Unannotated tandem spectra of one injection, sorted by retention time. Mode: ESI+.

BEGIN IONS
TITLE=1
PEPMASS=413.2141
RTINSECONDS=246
79.8901 13
97.1071 16
114.0950 20
116.0700 12
123.0771 17
125.0567 14
125.0968 20
127.0789 12
137.0913 14
151.1196 18
153.0917 17
169.0986 12
173.1422 13
191.1533 14
201.1621 12
209.0857 20
210.1091 16
212.0801 20
215.1018 21
232.0966 15
242.1308 12
265.1476 13
280.0923 13
306.1595 12
309.1601 13
310.2026 12
317.2111 16
320.1871 12
358.1726 14
375.2479 15
394.1910 13
396.2133 22
397.2185 15
411.1625 13
411.1935 18
413.2159 100
END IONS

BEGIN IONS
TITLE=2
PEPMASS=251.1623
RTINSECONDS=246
83.0843 3
91.0570 4
99.0483 4
99.0780 3
109.0716 5
115.0371 3
115.0819 4
118.0459 4
128.0467 4
139.0113 4
143.0935 5
155.0699 5
160.9699 3
165.0538 4
169.1208 3
170.0458 4
177.1014 3
181.0653 4
183.0826 3
185.0839 4
186.0941 4
191.0709 4
191.1081 5
193.1208 3
202.0937 5
220.1017 3
228.0802 3
230.1020 7
232.0754 3
232.1269 4
232.1557 4
232.9181 4
233.1517 12
237.0780 3
242.0998 4
251.1632 100
END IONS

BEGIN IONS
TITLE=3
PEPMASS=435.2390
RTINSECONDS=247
80.0572 10
99.0434 9
115.0422 10
121.0629 10
124.0826 9
125.0566 13
129.0956 10
137.0331 9
151.1123 9
173.1160 9
177.1120 14
181.0546 9
187.1533 10
193.0904 9
205.0862 9
207.1040 9
216.1311 9
221.0849 9
228.1370 9
243.1372 9
246.1471 9
251.1592 11
319.2273 9
358.2177 9
377.2327 9
383.2168 10
399.1889 13
399.2490 9
417.2112 18
417.2479 13
418.2676 11
428.2448 9
432.9063 9
433.2159 23
433.2439 13
435.2342 100
END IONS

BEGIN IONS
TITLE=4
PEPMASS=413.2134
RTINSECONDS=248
97.0992 12
99.0817 13
112.1049 11
137.1006 18
143.1053 10
147.0855 13
151.0462 12
151.1195 14
152.1121 11
155.1120 11
165.0919 13
166.2025 11
173.1316 11
181.1241 14
189.0967 10
236.1788 12
237.0687 10
239.1006 10
243.1517 11
252.1024 11
289.1824 13
295.1891 13
297.2455 13
313.1576 11
323.1570 11
357.2362 11
358.2101 11
362.1225 10
377.1914 13
379.2109 10
395.2004 17
395.2442 23
411.1584 27
411.2091 14
411.2444 22
413.2122 100
END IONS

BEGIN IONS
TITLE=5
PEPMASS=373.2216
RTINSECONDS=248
87.0667 29
95.0890 29
97.1041 100
98.1036 35
107.0842 40
123.0819 31
125.1011 29
127.1103 48
133.1054 39
137.0633 47
149.0640 30
157.0908 40
159.0987 35
182.0564 32
190.1212 31
195.0996 34
195.1400 31
203.0754 35
209.1192 33
221.1794 37
228.1429 36
273.1061 32
285.0883 30
295.1842 45
308.2343 31
310.1219 30
317.2094 45
329.0806 30
335.1854 36
337.1998 39
337.2468 33
341.1360 66
354.2196 40
355.2122 48
368.1298 75
373.2224 71
END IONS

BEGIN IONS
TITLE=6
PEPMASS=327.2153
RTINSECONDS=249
95.0524 43
97.0651 44
107.0875 100
111.0927 34
123.0792 34
145.0994 38
147.1109 36
161.1363 41
175.1253 34
175.1458 78
181.0893 37
183.0341 34
183.0932 64
187.0716 41
197.1307 35
202.1083 35
209.1172 52
209.1545 36
217.1621 35
219.1127 35
220.0574 39
222.1621 37
226.1146 43
227.0632 41
232.1480 44
247.1321 72
250.1443 37
267.1596 61
270.7916 35
273.1806 47
282.0753 42
285.2823 60
291.1952 66
293.1661 43
309.1354 55
309.2039 88
END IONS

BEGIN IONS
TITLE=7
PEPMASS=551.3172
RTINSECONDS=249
95.0532 13
127.0744 21
157.0791 17
167.0699 18
181.0509 15
182.1047 13
182.1583 13
219.0794 13
221.1587 13
251.1199 17
267.1514 16
277.1223 17
293.1365 17
304.1781 13
323.1398 22
323.1875 18
325.1919 13
333.1606 21
335.1404 14
349.1946 13
370.1870 13
384.1317 12
389.1940 17
393.2323 13
409.6903 14
425.3123 13
454.2032 15
493.2654 12
499.3130 16
533.3136 20
535.2580 12
535.3217 20
548.1672 13
549.2601 55
549.3009 71
551.3137 100
END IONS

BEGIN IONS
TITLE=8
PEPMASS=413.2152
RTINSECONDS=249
85.0675 15
99.0760 8
107.0834 8
109.0695 8
114.0923 8
115.0776 8
163.0702 8
167.1059 8
181.0824 14
181.1295 9
182.0752 9
193.1236 13
199.0249 13
209.1211 12
223.0609 9
223.1084 8
235.1128 8
243.0938 9
249.1588 10
263.1649 11
278.1825 8
283.1258 10
290.1998 8
357.1387 11
361.1978 8
375.2711 8
377.2310 10
379.2421 11
382.1512 8
393.2314 11
396.2086 8
397.2160 11
411.1553 20
411.1993 14
411.2316 21
413.2138 100
END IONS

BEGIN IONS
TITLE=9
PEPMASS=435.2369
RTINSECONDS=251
108.0505 9
122.0713 9
123.1168 9
125.0583 8
137.0948 19
151.0740 18
156.1040 9
188.1365 8
189.1276 14
200.0753 9
205.1348 9
205.1661 9
217.1416 13
233.1165 11
233.1580 11
246.1392 13
250.1320 9
293.1742 9
309.2336 8
313.1227 9
321.1649 12
328.2088 8
335.1404 11
343.2076 8
350.1665 11
363.1766 8
370.7001 8
387.2437 9
391.2286 8
411.2252 8
417.2549 16
419.2366 11
423.6989 10
433.2227 23
433.2544 26
435.2322 100
END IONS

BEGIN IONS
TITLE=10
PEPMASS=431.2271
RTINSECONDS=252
109.0665 33
109.1018 34
125.0936 54
140.1105 35
149.1005 37
165.0983 32
167.1050 30
170.1196 38
174.9992 30
183.0961 41
187.0957 30
207.1031 40
211.0942 39
219.0972 31
227.1283 58
228.1319 46
232.1573 30
236.1668 30
245.1373 100
275.1273 41
283.0948 33
283.1551 32
289.1389 30
292.1132 33
351.2108 37
367.2137 32
377.2266 37
388.1479 34
394.2228 46
395.2131 36
412.2458 42
413.2141 31
413.2705 32
414.2491 48
415.2301 33
429.1918 33
END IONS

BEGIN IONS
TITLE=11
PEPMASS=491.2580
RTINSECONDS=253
122.1064 12
123.0838 12
133.0859 24
151.0366 12
153.0885 21
155.1047 14
177.1150 14
199.1194 12
202.1095 14
203.1238 13
211.1000 13
227.1309 49
227.1743 17
228.1324 13
251.1629 15
275.1208 12
277.1380 17
279.1238 13
305.1625 17
306.1614 13
314.2883 13
315.1276 12
330.2613 14
335.1832 16
375.2271 12
377.1831 12
403.6532 12
413.2152 13
419.2259 14
454.3055 13
472.2971 12
473.2557 14
475.2588 26
475.3082 17
489.2505 54
491.2636 100
END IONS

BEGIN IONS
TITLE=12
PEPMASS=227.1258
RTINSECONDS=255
85.1043 5
95.0858 11
99.0458 9
107.0857 5
109.0655 7
109.1022 13
123.0825 10
127.0782 12
127.1100 6
135.1201 6
139.1170 5
153.0911 5
159.0715 5
165.0668 5
165.1296 6
167.0779 5
167.1441 7
168.1081 5
175.1151 6
181.1191 5
186.1242 7
191.1446 5
198.0924 6
204.0938 7
205.0689 5
208.1384 6
209.1546 14
210.1019 7
210.1548 8
211.1001 5
211.1423 5
213.9955 5
214.1016 5
215.0787 8
216.1208 6
227.1262 100
END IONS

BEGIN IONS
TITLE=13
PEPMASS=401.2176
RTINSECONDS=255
94.0849 24
99.0434 27
123.0828 42
123.1169 31
125.0568 23
126.1017 34
131.0745 25
141.0951 33
149.1006 22
151.1125 28
157.0869 25
165.0949 22
169.0831 24
171.1030 35
193.1183 34
196.1330 23
213.0891 23
217.1537 32
227.1355 23
231.1318 23
239.0936 30
243.1499 26
245.1334 35
277.1924 24
292.1916 24
298.1413 25
302.2781 27
326.6550 34
333.2126 30
355.2107 40
365.2053 41
383.2043 33
385.2451 28
399.2327 47
399.3093 26
401.2119 100
END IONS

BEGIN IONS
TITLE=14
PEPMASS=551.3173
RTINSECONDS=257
99.0465 7
109.0670 10
116.0737 8
123.0485 9
139.0537 7
141.0960 8
180.0771 8
189.0949 9
215.1108 8
218.9974 9
221.1207 10
226.1210 8
227.1239 8
234.1135 8
245.0819 9
251.0970 9
263.1652 8
306.1411 12
307.1577 8
322.1696 8
337.1944 8
344.2067 8
347.1859 8
361.1493 9
372.2124 8
397.2208 8
409.2163 8
409.6749 8
435.2376 9
495.2997 13
531.2913 8
533.2994 8
534.3505 9
535.3296 8
549.2992 64
551.3156 100
END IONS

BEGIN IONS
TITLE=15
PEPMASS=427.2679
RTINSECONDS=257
99.0432 100
109.0638 77
117.0926 74
118.0932 63
125.0872 49
141.0893 47
142.1322 49
151.0743 55
159.1166 69
165.0898 64
168.1357 45
171.1015 43
173.0927 47
175.0414 43
177.1360 48
178.0739 45
183.1029 66
203.0361 47
205.1235 59
209.1159 55
218.2096 45
221.1222 50
223.0909 69
224.0719 46
249.1884 48
256.1228 53
263.0911 59
267.1174 51
267.2054 43
293.0894 49
298.1104 43
390.2779 45
395.2396 51
425.2132 55
425.2480 61
425.3094 77
END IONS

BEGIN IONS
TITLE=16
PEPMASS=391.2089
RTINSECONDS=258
95.0863 13
101.0668 10
111.1159 8
123.0749 8
123.1158 9
136.0807 9
145.0981 9
147.1166 10
165.0884 8
166.0976 8
166.1283 11
167.0447 9
181.0467 8
189.1631 9
201.1543 9
207.1444 9
209.1174 12
213.1114 12
214.1611 8
218.1478 11
231.1243 11
233.1610 10
236.2034 8
269.2010 10
281.1748 10
285.1569 10
287.0590 8
305.1535 9
329.2179 11
337.2051 10
338.2281 8
372.2201 9
373.1883 15
389.1975 18
389.2303 12
391.2084 100
END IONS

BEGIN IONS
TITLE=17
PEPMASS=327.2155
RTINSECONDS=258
93.0694 47
95.0869 100
99.0427 35
101.0608 40
109.0675 39
125.0970 37
137.1356 50
149.0967 36
157.1002 47
163.1074 42
164.0593 38
169.1217 41
170.0770 37
171.1018 65
180.0317 35
188.1392 37
199.1204 37
205.1230 57
213.0628 45
213.0918 35
215.1398 46
223.1316 45
232.1301 36
242.1154 35
243.0629 35
249.1446 35
265.1780 41
267.1558 38
275.1966 36
285.2661 34
285.2910 41
291.1949 66
295.1689 43
304.1541 39
309.2053 89
325.1584 47
END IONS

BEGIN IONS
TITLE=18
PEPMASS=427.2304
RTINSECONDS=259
95.0534 13
99.0458 26
107.0872 11
109.0649 11
123.0453 8
137.0974 10
143.1048 10
148.0803 7
153.0906 11
164.0568 9
165.0552 7
167.0675 8
171.1391 7
175.1158 8
177.0883 8
179.1139 8
181.0896 7
184.8624 9
195.1013 16
209.0801 12
211.1014 9
225.1324 12
227.0605 7
227.1713 10
235.0866 7
319.6753 12
373.2845 8
377.2679 8
391.2503 10
393.2603 16
395.2816 8
409.2572 11
410.2382 10
425.2121 15
425.3236 13
427.2318 100
END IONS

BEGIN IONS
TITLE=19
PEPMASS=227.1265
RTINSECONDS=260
93.0713 27
95.0874 29
97.0641 23
99.0449 48
99.0801 24
110.1039 22
114.0903 51
117.9920 25
127.0723 22
127.1122 40
130.9685 29
135.0877 30
139.1099 24
143.0603 31
147.1191 24
150.0950 29
151.1088 28
157.0992 30
163.1084 24
163.1642 30
167.0315 23
173.1240 24
176.0897 27
179.1392 25
183.1042 25
184.1144 42
188.1065 25
191.1754 26
194.1085 28
205.0978 25
206.0720 27
209.0972 32
209.1557 41
210.1536 24
211.1260 25
227.1253 100
END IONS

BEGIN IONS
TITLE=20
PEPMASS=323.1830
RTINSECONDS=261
95.0843 37
97.0660 31
101.0607 26
108.9741 26
133.0872 28
137.1053 33
143.0507 30
143.1149 29
151.0972 33
153.0905 26
154.1245 28
161.0951 29
161.1339 25
167.0721 46
175.1544 25
180.0849 28
197.1029 28
210.0844 27
212.1381 28
223.8277 27
225.1004 24
229.2043 29
243.1651 44
249.0689 32
249.1486 37
260.1037 26
261.1435 27
287.2138 30
289.1780 39
302.1222 26
304.1089 31
305.1505 32
305.1605 24
306.2088 35
321.2908 44
323.1841 100
END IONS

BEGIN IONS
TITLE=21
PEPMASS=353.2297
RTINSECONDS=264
76.0410 7
97.1004 7
99.0445 13
121.1024 8
127.1127 7
133.1102 7
139.0513 7
149.0981 7
164.1128 8
165.0488 7
166.1617 10
167.1035 8
187.1534 7
191.1864 11
193.1348 8
195.1032 11
196.1301 7
219.1002 7
223.1472 9
227.1144 7
229.1141 7
261.1212 7
261.1469 10
266.1697 7
293.1743 7
294.1418 8
295.1524 9
304.1577 8
310.2064 7
331.1290 7
334.1980 9
337.1614 7
337.2454 7
338.2135 7
351.2143 23
353.2296 100
END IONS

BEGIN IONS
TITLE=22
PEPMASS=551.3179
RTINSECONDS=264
99.0840 13
107.0876 15
125.0568 20
125.0957 13
143.1055 14
163.0805 14
166.1284 17
167.9552 14
184.0739 18
193.1265 14
199.1317 15
217.0862 13
231.1075 21
253.1012 15
253.1357 14
254.1080 16
265.1393 15
267.1520 15
277.1375 17
283.0849 13
307.1654 20
308.1551 14
333.2034 13
335.1444 13
340.6749 13
345.1795 19
349.1954 28
352.1560 14
389.1892 21
406.7145 15
531.2746 13
533.2927 13
533.3272 27
548.2975 20
549.3026 57
551.3140 100
END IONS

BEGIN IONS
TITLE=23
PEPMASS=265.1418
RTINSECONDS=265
95.0483 26
97.0641 29
99.0404 24
101.0987 23
109.0281 28
109.0675 22
111.0844 25
123.0418 25
127.0588 25
129.0542 22
134.0982 27
135.0761 28
149.0981 30
165.0871 27
165.1246 25
173.0193 22
185.0380 24
195.0707 37
203.1436 23
205.0949 29
207.1470 24
218.1566 30
229.0478 26
238.1077 31
240.0596 23
242.1277 27
246.2179 23
247.1103 28
247.1306 35
247.2400 24
248.1380 25
249.0815 23
249.1568 32
249.1882 32
261.0568 23
265.1407 100
END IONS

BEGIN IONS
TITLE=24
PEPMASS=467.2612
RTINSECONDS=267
95.0494 50
99.0440 64
102.0926 37
109.0675 34
123.0404 68
129.0520 44
137.0975 41
151.0795 39
151.1221 34
167.1062 39
176.1187 38
181.0868 37
188.1364 41
195.1374 34
206.1182 36
214.1378 41
215.1376 44
245.1454 47
265.1422 42
266.1501 47
274.1356 38
277.1378 57
281.1348 38
284.1360 38
299.2370 44
309.1696 37
317.1458 38
352.1740 35
373.2075 39
439.6874 36
451.2089 37
453.2296 47
455.7174 38
465.2402 98
465.2710 80
467.2638 100
END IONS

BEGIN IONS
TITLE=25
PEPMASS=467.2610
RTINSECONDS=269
83.0539 18
99.0458 18
127.0722 24
133.0734 17
145.0454 15
153.0894 15
155.1096 14
165.0958 20
166.0867 15
175.1465 15
181.1215 15
184.0711 16
204.0683 15
204.1166 15
223.1308 15
225.1114 18
227.1302 24
233.1200 18
251.1299 23
265.1394 20
270.1574 15
277.1390 17
278.1859 14
293.1401 14
323.2287 15
333.2122 16
400.6510 15
407.1969 26
418.3022 15
421.2960 14
423.2201 15
447.2762 26
449.1588 16
465.1948 30
465.2453 70
467.2606 100
END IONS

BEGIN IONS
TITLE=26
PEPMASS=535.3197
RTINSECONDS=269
91.0570 16
99.0464 37
113.0627 15
123.0833 29
143.1067 16
165.1342 16
166.1078 16
181.0921 14
184.1116 15
188.1200 14
209.0684 15
211.1403 15
216.0913 15
295.1688 15
309.2021 17
326.1626 16
333.2630 15
338.3376 24
356.3541 20
357.3517 16
359.6641 17
374.3580 25
377.1975 17
393.2601 16
401.2202 15
421.2610 16
459.2764 15
483.3311 16
515.2476 15
515.2892 17
519.3410 14
532.2692 17
532.3268 16
533.3080 41
533.3892 21
535.3195 100
END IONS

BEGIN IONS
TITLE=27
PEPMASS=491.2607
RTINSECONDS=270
105.0660 13
107.0860 17
123.0859 11
125.1014 13
133.1022 12
151.1114 16
153.0898 15
192.1440 12
193.0904 11
205.0862 20
205.1185 17
227.1283 39
228.1301 18
231.1182 13
245.1362 30
247.1430 11
263.0598 13
268.1483 11
291.1556 14
293.1771 13
301.1641 20
307.1534 12
335.1839 17
355.1750 15
378.2051 15
381.1879 13
397.2479 23
415.2337 18
454.2550 13
455.2590 12
471.2554 18
472.2636 13
473.2620 13
489.2478 39
489.2782 15
491.2594 100
END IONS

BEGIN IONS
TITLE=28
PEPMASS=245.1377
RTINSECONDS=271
97.1056 24
109.0987 16
123.1190 16
125.0997 28
127.1081 13
133.0987 18
135.0830 15
137.1356 14
140.9684 17
141.1313 19
143.0698 17
151.0977 16
153.0885 17
159.0864 19
165.0922 15
167.1446 14
171.1030 26
172.0688 19
172.0975 23
179.1418 14
181.1243 33
186.1117 16
188.1201 18
189.1125 14
191.1039 14
199.1400 15
200.1935 17
209.0886 15
221.0171 15
223.0908 13
225.0906 24
226.1507 17
226.1806 17
228.0681 18
236.0721 17
245.1359 100
END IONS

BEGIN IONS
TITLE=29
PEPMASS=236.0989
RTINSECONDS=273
86.0993 19
91.0552 36
93.0349 28
93.0694 20
95.0844 26
97.1001 27
99.0445 29
101.0688 26
107.9844 21
115.0500 22
125.0079 21
125.0971 26
135.0438 23
141.0865 23
149.1273 32
153.0221 29
158.0350 20
159.1165 21
160.0558 29
169.0882 24
171.1235 25
173.0586 22
177.1624 23
179.0914 41
192.1442 25
205.1519 24
209.0526 20
209.1175 31
219.1053 22
219.1414 24
220.1225 33
222.1002 27
227.0598 46
228.9878 24
229.1352 25
236.0967 100
END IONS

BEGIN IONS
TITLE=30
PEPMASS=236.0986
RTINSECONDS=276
97.0269 19
105.0708 20
111.0803 17
125.0946 16
132.0321 22
137.0612 32
153.0221 17
154.1234 15
159.0187 18
171.1079 28
173.1266 15
174.0958 20
175.9842 16
177.0910 15
179.1419 15
192.1387 18
195.0292 16
196.0410 26
202.1249 17
209.0491 49
209.1519 24
217.1155 16
219.1397 14
221.0792 22
221.1147 15
222.1002 22
225.1056 26
227.0575 18
236.0995 100
END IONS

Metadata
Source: Homo sapiens
MS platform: maXis
Preparation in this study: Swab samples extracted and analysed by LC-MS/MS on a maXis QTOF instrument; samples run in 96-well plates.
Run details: material: skin of right hand
Dataset: Amazon skin and environmental samples
